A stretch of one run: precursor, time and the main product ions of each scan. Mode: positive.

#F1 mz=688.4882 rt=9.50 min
intense (> 50 %)	685.4687, 686.4720
moderate (10–50 %)	117.0919, 175.1335, 184.0741, 233.1749, 389.2497, 409.2612, 447.2943, 505.3412, 563.3843, 564.3857, 621.4213, 679.4592, 686.9500, 688.4802
faint (≤ 10 %)	186.1247, 313.1989, 331.2121, 339.2939, 549.4924, 597.3832

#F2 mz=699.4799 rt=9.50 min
intense (> 50 %)	699.4788
moderate (10–50 %)	184.0747, 599.5080
faint (≤ 10 %)	117.0919, 157.1007, 175.1342, 263.2383, 265.2513, 311.3048, 313.2044, 337.2782, 389.2527, 447.2964, 505.3443, 563.3802, 600.5084, 602.5286, 621.4232, 679.4639, 697.4694

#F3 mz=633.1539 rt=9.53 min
intense (> 50 %)	633.1522
moderate (10–50 %)	355.0710, 356.0721, 357.0689
faint (≤ 10 %)	223.0650, 224.0614, 225.0507, 285.0117, 286.0112, 287.0078, 299.0662, 300.0638, 301.0611, 302.0564, 358.0704, 361.0298, 371.1021, 372.1096, 373.0989, 431.0855, 630.4536, 631.4562

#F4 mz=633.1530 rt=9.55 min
intense (> 50 %)	633.1528
moderate (10–50 %)	223.0633, 355.0706, 356.0715, 357.0702, 631.4574
faint (≤ 10 %)	224.0590, 225.0478, 227.0443, 277.2177, 285.0096, 299.0650, 300.0659, 301.0645, 359.0276, 361.0270

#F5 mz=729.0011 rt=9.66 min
intense (> 50 %)	184.0747, 729.0026
faint (≤ 10 %)	175.1334, 185.0779, 331.2075, 389.2511, 447.2971, 505.3431, 506.3464, 563.3843, 621.4141, 727.4407

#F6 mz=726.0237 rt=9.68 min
intense (> 50 %)	184.0743
moderate (10–50 %)	99.0822, 117.0889, 175.1346, 233.1766, 331.2106, 389.2476, 447.2914, 448.2957, 481.3919, 505.3393, 563.3825, 621.4183, 679.4620, 685.4382

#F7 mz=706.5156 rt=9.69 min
intense (> 50 %)	184.0731
moderate (10–50 %)	117.0906, 175.1324, 703.5089
faint (≤ 10 %)	87.0417, 99.0801, 108.0862, 115.0736, 124.9978, 137.1065, 157.1228, 185.0777, 233.1755, 704.5272

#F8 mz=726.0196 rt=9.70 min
intense (> 50 %)	184.0741
moderate (10–50 %)	175.1335, 361.2727, 389.2518, 447.2982, 505.3386, 563.3800, 564.3903, 621.4206, 679.4548
faint (≤ 10 %)	429.2895, 448.2885, 666.4828, 680.4819, 722.5198, 723.5240

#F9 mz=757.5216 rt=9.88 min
intense (> 50 %)	184.0736, 757.5212
faint (≤ 10 %)	125.0004, 185.0772, 447.2948, 505.3373, 563.3796, 575.5045

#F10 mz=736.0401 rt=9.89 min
intense (> 50 %)	184.0737
moderate (10–50 %)	117.0906, 157.1242, 175.1334, 185.0782
faint (≤ 10 %)	59.0539, 79.0655, 87.0444, 99.0829, 108.0874, 115.0756, 137.1047, 164.0099, 166.1300, 186.0780, 233.1768, 309.2254, 601.5237, 733.4861, 733.5605

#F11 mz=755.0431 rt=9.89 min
intense (> 50 %)	184.0738
moderate (10–50 %)	361.2741
faint (≤ 10 %)	117.0910, 124.9998, 175.1333, 185.0771, 307.2959, 362.2773, 389.2496, 392.2940, 447.2970, 505.3347, 563.3812, 575.4977, 737.5046

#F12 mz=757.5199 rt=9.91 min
intense (> 50 %)	184.0739, 757.5201
faint (≤ 10 %)	185.0767, 447.2951, 505.3378, 575.5056, 613.5600, 679.4606

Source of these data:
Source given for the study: food metagenome
Instrument: maXis
Extract: ethanol
Method: C18 RP-UHPLC, positive mode LC-MS/MS, Bruker maXis Impact
Dataset: GFOP - Food - Plate22 grain complex
